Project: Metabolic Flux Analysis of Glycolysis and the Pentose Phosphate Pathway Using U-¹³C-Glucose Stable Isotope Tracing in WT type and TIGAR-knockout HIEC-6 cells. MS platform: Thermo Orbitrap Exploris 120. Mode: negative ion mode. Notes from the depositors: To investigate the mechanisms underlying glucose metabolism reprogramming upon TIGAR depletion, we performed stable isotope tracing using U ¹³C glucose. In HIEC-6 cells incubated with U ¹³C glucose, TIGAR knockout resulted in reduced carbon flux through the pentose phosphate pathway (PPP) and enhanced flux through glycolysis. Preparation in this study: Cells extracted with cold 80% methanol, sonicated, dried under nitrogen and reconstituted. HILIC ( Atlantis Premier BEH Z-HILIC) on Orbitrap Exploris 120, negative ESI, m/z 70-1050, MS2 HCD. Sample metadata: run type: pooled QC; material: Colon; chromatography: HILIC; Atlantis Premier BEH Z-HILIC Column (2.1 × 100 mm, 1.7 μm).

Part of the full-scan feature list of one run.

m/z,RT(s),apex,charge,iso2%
818.1349,286,3.3e4,-,-
878.3084,286,3.2e4,-,-
920.1639,286,2.9e4,-,-
418.0869,286,2.7e4,-,-
995.2491,286,2.7e4,-,-
887.1834,286,2.7e4,-,-
797.2180,286,2.5e4,-,-
755.1633,286,2.4e4,-,-
961.2226,286,2.4e4,-,-
737.1978,286,2.2e4,-,-
1002.1697,286,2.2e4,-,-
912.2483,286,2.2e4,-,-
624.1606,286,1.3e5,1,-
400.1337,286,1.3e5,1,-
482.1372,286,1.1e5,1,-
434.0720,286,1.1e5,-,-
564.1405,286,1.0e5,1,-
497.0436,286,9.2e4,1,-
646.1431,286,8.1e4,1,-
392.1046,286,7.5e4,-,-
463.1290,286,6.8e4,-,-
519.0258,286,6.5e4,-,-
436.1101,286,6.4e4,-,-
945.2516,286,5.9e4,1,-
518.0695,286,5.5e4,-,-
517.0737,286,4.9e4,-,-
601.0295,286,4.1e4,-,-
801.2740,286,3.6e4,-,-
518.0283,286,3.5e4,-,-
496.0454,286,2.5e4,-,-
498.1104,286,2.3e4,-,-
474.1077,286,2.3e4,-,-
438.1074,286,2.2e4,-,-
438.0222,286,2.2e4,-,-
706.1638,287,8.6e4,1,-
516.0745,287,8.1e4,-,-
599.0756,287,7.0e4,1,-
728.1458,287,6.3e4,1,-
788.1676,287,5.5e4,1,-
681.0784,287,4.8e4,1,-
661.0507,287,4.3e4,1,-
570.2548,287,4.1e4,-,-
845.0828,287,3.4e4,-,-
763.0811,287,3.3e4,1,-
428.2150,287,3.3e4,-,-
682.0340,287,3.1e4,-,-
810.1480,287,3.0e4,-,-
683.0321,287,2.9e4,1,-
660.0515,287,2.6e4,-,-
870.1697,287,2.4e4,-,-
680.0800,287,2.3e4,-,-
598.0775,287,2.3e4,-,-
404.1045,287,2.4e4,-,-
656.9968,289,1.3e5,-,-
633.0356,289,1.2e5,-,-
574.9935,289,1.2e5,1,-
738.9999,289,8.3e4,-,-
492.9903,289,7.9e4,-,-
821.0029,289,5.1e4,1,-
696.9891,289,3.8e4,-,-
903.0062,289,2.7e4,-,-
778.9925,289,2.4e4,-,-
466.9840,289,2.1e4,1,-
833.9583,289,7.2e4,-,-
614.9857,290,4.6e4,-,-
532.9829,290,3.1e4,-,-
644.9906,290,6.1e4,-,-
581.0991,290,5.0e4,-,-
529.1619,290,3.5e4,-,-
499.0965,290,3.1e4,-,-
663.1023,290,2.9e4,-,-
657.9995,290,2.7e4,-,-
745.1048,290,2.3e4,-,-
634.0390,291,2.3e4,1,-
714.9555,292,3.1e4,-,-
427.0185,292,4.2e4,-,-
564.9849,292,4.1e4,1,-
632.9523,292,3.8e4,1,25
621.9352,292,3.5e4,-,-
591.0249,292,2.9e4,-,-
669.9517,293,7.1e4,-,-
915.9618,293,4.7e4,1,15
672.9738,293,3.8e4,-,-
435.0067,293,2.7e4,-,-
727.9102,293,2.6e4,-,-
608.9914,293,2.2e4,-,-
680.9592,293,2.2e4,-,-
410.9872,293,1.5e5,-,-
751.9547,293,8.3e4,1,11
509.0219,293,5.0e4,1,-
550.9490,293,3.6e4,1,23
590.9677,293,3.3e4,-,-
834.9588,293,3.2e4,1,-
727.9929,293,3.0e4,1,-
399.9795,294,1.1e5,-,-
668.9523,294,7.9e4,-,-
645.9900,294,6.9e4,1,-
539.9310,294,3.1e4,-,-
767.9293,294,2.8e4,1,-
809.9128,294,2.7e4,-,-
754.9783,294,2.3e4,-,-
670.9502,294,3.9e4,-,-
914.9629,294,3.6e4,-,-
799.0075,294,2.6e4,-,-
997.9650,294,2.6e4,1,-
563.9867,295,9.4e4,-,-
398.9817,295,8.2e4,-,-
562.9876,295,8.2e4,-,-
750.9553,295,6.6e4,-,-
832.9590,295,5.3e4,-,-
717.0055,295,3.2e4,1,-
552.9989,295,2.8e4,1,-
849.9324,296,2.4e4,1,-
468.9458,296,2.2e4,-,-
586.9495,297,2.5e4,-,-
635.0024,299,3.5e4,-,-
645.9070,299,2.5e4,1,-
456.9419,300,2.4e4,-,-
681.9066,300,2.2e4,-,-
845.9124,300,2.1e4,-,-
457.9395,300,3.4e4,-,-
400.9777,300,3.1e4,-,-
529.0376,300,2.7e4,-,-
763.9090,300,2.5e4,-,-
846.9118,300,2.3e4,-,-
812.0295,302,4.0e4,-,-
415.1947,302,2.7e4,-,-
786.9475,302,2.3e4,1,-
894.0310,302,2.3e4,-,-
542.0629,303,1.2e5,-,-
555.1809,303,7.5e4,-,-
502.9903,303,7.4e4,1,-
598.9793,303,6.0e4,1,-
706.0673,303,4.6e4,1,-
482.0411,303,4.1e4,-,-
584.9936,303,4.0e4,-,-
730.0275,303,3.2e4,-,-
868.9490,303,2.2e4,-,-
697.0959,303,1.4e5,1,-
925.1616,303,1.4e5,-,-
770.1274,303,1.3e5,-,-
473.0698,303,1.1e5,-,-
434.9723,303,9.9e4,-,-
516.9756,303,9.8e4,1,-
779.0989,303,9.3e4,1,-
460.0604,303,9.2e4,1,-
400.0369,303,9.1e4,1,-
433.9744,303,9.1e4,-,-
624.0649,303,9.0e4,1,-
420.9870,303,8.8e4,1,-
852.1303,303,8.4e4,1,-
555.0743,303,8.2e4,-,-
590.0079,303,7.8e4,1,-
515.9776,303,7.6e4,-,-
508.0045,303,7.4e4,1,-
701.0782,303,5.9e4,-,-
486.0223,303,5.9e4,1,-
597.9804,303,5.7e4,-,-
637.0753,303,5.3e4,-,-
934.1334,303,5.3e4,-,-
672.0107,303,5.1e4,1,-
861.1016,303,5.0e4,1,-
467.0605,303,4.8e4,-,-
507.0068,303,4.7e4,-,-
589.0101,303,4.5e4,-,-
509.0450,303,4.4e4,-,-
568.2053,303,4.4e4,-,-
504.2636,303,4.2e4,-,-
745.0423,303,4.2e4,-,-
435.9702,303,4.0e4,-,-
680.9828,303,4.0e4,1,-
485.0244,303,3.9e4,-,-
550.9705,303,3.9e4,-,-
580.1653,303,3.8e4,-,-
885.0606,303,3.7e4,1,-
718.2178,303,3.6e4,-,-
591.0484,303,3.6e4,-,-
494.9954,303,3.5e4,1,-
1016.1360,303,3.3e4,-,-
632.9734,303,3.3e4,1,42
967.0643,303,3.3e4,-,-
679.9842,303,3.1e4,-,-
631.0669,303,3.1e4,-,-
571.0466,303,3.1e4,-,-
723.0610,303,2.9e4,-,-
1040.0964,303,2.9e4,-,-
576.9985,303,2.8e4,-,-
611.9901,303,2.7e4,-,-
713.0694,303,2.6e4,-,-
596.9749,303,2.6e4,-,-
744.0445,303,2.5e4,-,-
551.0105,303,2.5e4,-,-
549.0641,303,2.5e4,-,-
754.0140,303,2.5e4,-,-
792.1076,303,2.4e4,-,-
746.0824,303,2.4e4,-,-
795.0721,303,2.4e4,-,-
704.0987,303,2.3e4,-,-
775.9936,303,2.3e4,1,-
673.0508,303,2.2e4,-,-
